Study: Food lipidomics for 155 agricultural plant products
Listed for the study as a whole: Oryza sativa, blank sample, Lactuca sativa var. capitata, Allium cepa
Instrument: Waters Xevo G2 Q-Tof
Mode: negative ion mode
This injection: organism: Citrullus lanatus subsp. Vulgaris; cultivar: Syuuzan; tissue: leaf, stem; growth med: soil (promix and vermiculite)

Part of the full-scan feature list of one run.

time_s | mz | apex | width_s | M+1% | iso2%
827 | 261.8919 | 2.7e2 | 2 | - | -
827 | 278.7372 | 2.3e2 | 3 | - | -
827 | 168.8874 | 2.8e2 | 1 | - | -
827 | 206.9684 | 2.3e2 | 2 | - | -
827 | 132.8700 | 6.2e2 | 2 | - | -
827 | 137.0077 | 4.3e2 | 2 | - | -
827 | 214.8807 | 3.1e2 | 2 | - | -
827 | 107.0261 | 2.7e2 | 3 | - | -
828 | 178.9767 | 2.2e2 | 3 | - | -
828 | 221.8418 | 4.4e2 | 1 | - | -
828 | 162.8419 | 2.6e2 | 2 | - | -
828 | 320.7155 | 2.4e2 | 2 | - | -
829 | 195.8109 | 6.0e2 | 4 | - | -
829 | 256.9536 | 1.9e2 | 3 | - | -
830 | 261.8893 | 3.5e2 | 2 | - | -
830 | 176.8445 | 7.6e2 | 4 | - | -
830 | 221.8448 | 3.9e2 | 5 | - | -
830 | 137.0105 | 3.2e2 | 3 | - | -
831 | 162.8376 | 3.3e2 | 2 | - | -
831 | 243.9037 | 3.8e2 | 3 | - | -
831 | 303.9431 | 2.3e2 | 3 | - | -
831 | 180.9245 | 3.6e2 | 8 | - | -
831 | 134.0386 | 2.8e2 | 2 | - | -
832 | 107.0231 | 2.2e2 | 4 | - | -
832 | 257.8162 | 2.0e2 | 5 | - | -
832 | 100.9331 | 2.0e2 | 4 | - | -
832 | 221.8417 | 4.9e2 | 3 | - | -
833 | 210.9537 | 3.4e2 | 5 | - | -
833 | 125.8715 | 2.7e2 | 2 | - | -
833 | 136.8641 | 2.5e2 | 5 | - | -
833 | 199.8031 | 2.0e2 | 2 | - | -
833 | 134.0359 | 2.2e2 | 3 | - | -
833 | 121.0423 | 2.1e2 | 4 | - | -
833 | 134.8664 | 5.0e2 | 6 | - | -
833 | 320.7155 | 3.0e2 | 4 | - | -
833 | 168.8885 | 2.6e2 | 3 | - | -
834 | 187.8609 | 5.2e2 | 4 | - | -
834 | 278.7409 | 2.0e2 | 1 | - | -
834 | 324.7101 | 2.0e2 | 2 | - | -
835 | 189.8555 | 2.9e2 | 2 | - | -
835 | 197.8076 | 5.7e2 | 5 | - | -
835 | 693.4511 | 2.1e2 | 3 | - | -
835 | 125.8730 | 2.0e2 | 2 | - | -
835 | 144.8807 | 2.9e2 | 2 | - | -
835 | 180.9260 | 3.9e2 | 2 | - | -
836 | 141.8702 | 3.4e2 | 2 | - | -
836 | 341.0513 | 2.4e2 | 1 | - | -
836 | 341.9107 | 2.3e2 | 2 | - | -
837 | 322.7148 | 3.4e2 | 2 | - | -
837 | 180.8387 | 6.2e2 | 2 | - | -
837 | 320.7194 | 5.3e2 | 3 | - | -
837 | 199.8065 | 4.5e2 | 4 | - | -
837 | 199.8033 | 3.5e2 | 2 | - | -
837 | 123.0581 | 2.4e2 | 3 | - | -
838 | 276.7389 | 3.1e2 | 2 | - | -
838 | 162.8420 | 3.8e2 | 2 | - | -
838 | 257.8205 | 2.4e2 | 5 | - | -
838 | 107.0249 | 2.2e2 | 5 | - | -
838 | 141.8697 | 2.7e2 | 1 | - | -
839 | 132.8687 | 4.1e2 | 1 | - | -
839 | 100.9326 | 2.1e2 | 4 | - | -
839 | 187.8616 | 3.9e2 | 5 | - | -
840 | 182.9169 | 1.9e2 | 4 | - | -
840 | 322.7142 | 3.2e2 | 3 | - | -
840 | 243.9030 | 3.0e2 | 8 | - | -
840 | 137.0082 | 3.6e2 | 4 | - | -
840 | 206.9737 | 1.9e2 | 2 | - | -
841 | 210.9510 | 4.1e2 | 2 | - | -
841 | 341.0481 | 4.0e2 | 3 | - | -
841 | 199.8081 | 2.9e2 | 2 | - | -
841 | 303.9386 | 2.2e2 | 2 | - | -
841 | 182.9274 | 3.0e2 | 1 | - | -
841 | 125.8742 | 2.8e2 | 3 | - | -
841 | 109.0405 | 6.9e2 | 5 | - | -
841 | 221.8412 | 5.6e2 | 5 | - | -
842 | 142.8836 | 3.0e2 | 1 | - | -
842 | 144.8827 | 3.0e2 | 7 | - | -
842 | 130.0413 | 2.0e2 | 5 | - | -
842 | 132.8671 | 3.2e2 | 2 | - | -
842 | 178.9782 | 3.0e2 | 9 | - | -
842 | 127.8708 | 2.0e2 | 3 | - | -
843 | 180.8402 | 6.2e2 | 12 | - | -
843 | 195.8112 | 5.6e2 | 11 | - | -
843 | 221.8472 | 3.7e2 | 3 | - | -
843 | 252.9989 | 2.1e2 | 1 | - | -
843 | 182.9245 | 2.5e2 | 2 | - | -
844 | 160.8403 | 2.6e2 | 3 | - | -
844 | 162.8373 | 3.0e2 | 3 | - | -
844 | 243.8971 | 2.7e2 | 5 | - | -
844 | 168.8868 | 2.7e2 | 3 | - | -
844 | 106.0430 | 1.9e2 | 2 | - | -
844 | 206.9673 | 2.1e2 | 3 | - | -
844 | 180.9234 | 4.5e2 | 3 | - | -
844 | 106.0388 | 2.6e2 | 2 | - | -
844 | 142.8815 | 2.4e2 | 3 | - | -
845 | 199.8047 | 2.6e2 | 3 | - | -
845 | 134.0363 | 2.9e2 | 2 | - | -
845 | 121.0409 | 2.7e2 | 2 | - | -
845 | 255.8241 | 3.2e2 | 4 | - | -
845 | 303.9401 | 2.0e2 | 3 | - | -
846 | 178.9844 | 2.2e2 | 2 | - | -
846 | 136.8600 | 2.2e2 | 2 | - | -
846 | 132.8725 | 2.0e2 | 3 | - | -
846 | 136.0538 | 2.0e2 | 2 | - | -
846 | 197.8083 | 6.4e2 | 10 | - | -
846 | 322.7162 | 2.8e2 | 3 | - | -
846 | 195.8083 | 3.6e2 | 2 | - | -
846 | 223.8445 | 2.2e2 | 1 | - | -
847 | 257.8222 | 2.7e2 | 5 | - | -
847 | 324.7149 | 2.6e2 | 2 | - | -
847 | 187.8617 | 4.0e2 | 1 | - | -
847 | 132.8646 | 3.1e2 | 2 | - | -
848 | 134.8655 | 4.0e2 | 4 | - | -
848 | 320.7201 | 3.2e2 | 4 | - | -
848 | 261.8984 | 2.1e2 | 2 | - | -
848 | 178.9787 | 2.3e2 | 3 | - | -
848 | 187.8569 | 2.5e2 | 3 | - | -
848 | 210.9485 | 3.8e2 | 3 | - | -
848 | 125.8733 | 2.7e2 | 5 | - | -
848 | 243.9017 | 2.6e2 | 4 | - | -
848 | 263.8886 | 2.5e2 | 4 | - | -
849 | 160.8422 | 3.3e2 | 3 | - | -
850 | 158.9749 | 2.8e2 | 3 | - | -
850 | 134.0326 | 2.3e2 | 3 | - | -
850 | 162.8365 | 3.3e2 | 3 | - | -
850 | 141.8667 | 3.0e2 | 2 | - | -
850 | 187.8622 | 3.7e2 | 2 | - | -
851 | 206.9729 | 2.7e2 | 4 | - | -
851 | 257.8179 | 2.4e2 | 1 | - | -
851 | 199.8055 | 3.6e2 | 4 | - | -
852 | 320.7148 | 4.7e2 | 3 | - | -
852 | 255.8275 | 3.4e2 | 3 | - | -
853 | 221.8435 | 5.7e2 | 6 | - | -
853 | 132.8678 | 4.0e2 | 4 | - | -
853 | 100.9336 | 3.6e2 | 1 | - | -
853 | 257.8205 | 3.8e2 | 2 | - | -
853 | 189.8585 | 3.0e2 | 3 | - | -
853 | 134.8648 | 5.4e2 | 1 | - | -
854 | 137.0095 | 2.6e2 | 3 | - | -
854 | 162.8365 | 3.8e2 | 1 | - | -
854 | 178.9760 | 3.2e2 | 6 | - | -
855 | 206.9750 | 2.4e2 | 5 | - | -
855 | 123.0555 | 2.8e2 | 3 | - | -
855 | 199.8041 | 4.2e2 | 2 | - | -
855 | 160.8394 | 3.2e2 | 4 | - | -
856 | 132.8671 | 4.0e2 | 2 | - | -
856 | 100.9338 | 2.9e2 | 4 | - | -
856 | 110.0414 | 2.1e2 | 3 | - | -
856 | 243.8959 | 3.7e2 | 2 | - | -
857 | 210.9478 | 3.4e2 | 2 | - | -
857 | 216.8767 | 2.4e2 | 2 | - | -
857 | 257.8173 | 2.3e2 | 1 | - | -
857 | 197.8087 | 6.7e2 | 12 | - | -
857 | 162.8387 | 3.2e2 | 2 | - | -
858 | 195.8107 | 6.0e2 | 6 | - | -
858 | 257.8215 | 4.8e2 | 1 | - | -
858 | 125.8708 | 2.2e2 | 3 | - | -
858 | 322.7082 | 2.9e2 | 2 | - | -
858 | 214.8815 | 1.9e2 | 5 | - | -
859 | 164.8385 | 2.5e2 | 2 | - | -
859 | 299.0002 | 3.9e2 | 2 | - | -
859 | 189.8577 | 3.1e2 | 1 | - | -
860 | 263.8875 | 2.7e2 | 2 | - | -
860 | 261.8939 | 2.4e2 | 3 | - | -
860 | 142.8839 | 2.3e2 | 5 | - | -
861 | 180.9158 | 2.8e2 | 2 | - | -
861 | 121.0380 | 3.3e2 | 1 | - | -
861 | 144.8813 | 2.5e2 | 6 | - | -
861 | 299.8640 | 2.1e2 | 3 | - | -
861 | 210.9495 | 3.4e2 | 2 | - | -
861 | 162.8358 | 3.3e2 | 2 | - | -
862 | 257.8177 | 4.7e2 | 9 | - | -
862 | 137.0086 | 2.0e2 | 2 | - | -
862 | 146.9657 | 2.8e2 | 2 | - | -
862 | 106.0406 | 2.6e2 | 1 | - | -
862 | 121.0416 | 2.4e2 | 1 | - | -
862 | 134.8654 | 2.9e2 | 4 | - | -
862 | 127.8696 | 2.8e2 | 2 | - | -
863 | 100.9327 | 3.6e2 | 3 | - | -
863 | 160.8419 | 3.5e2 | 3 | - | -
863 | 255.8204 | 4.6e2 | 2 | - | -
863 | 322.7119 | 3.1e2 | 3 | - | -
863 | 125.8729 | 3.0e2 | 3 | - | -
864 | 136.0491 | 2.1e2 | 1 | - | -
864 | 180.9251 | 1.9e2 | 2 | - | -
864 | 182.9208 | 1.9e2 | 2 | - | -
864 | 210.9483 | 3.2e2 | 3 | - | -
864 | 303.9376 | 2.6e2 | 4 | - | -
864 | 169.8778 | 2.2e2 | 2 | - | -
865 | 132.8677 | 2.5e2 | 1 | - | -
865 | 195.8095 | 5.2e2 | 3 | - | -
865 | 341.0567 | 3.0e2 | 3 | - | -
866 | 261.8899 | 3.4e2 | 2 | - | -
866 | 134.0336 | 3.3e2 | 2 | - | -
866 | 245.8914 | 2.2e2 | 2 | - | -
866 | 206.9699 | 2.2e2 | 4 | - | -
867 | 107.0256 | 2.3e2 | 3 | - | -
867 | 178.9767 | 2.5e2 | 4 | - | -
868 | 146.9356 | 2.6e2 | 2 | - | -
868 | 259.8138 | 2.6e2 | 2 | - | -
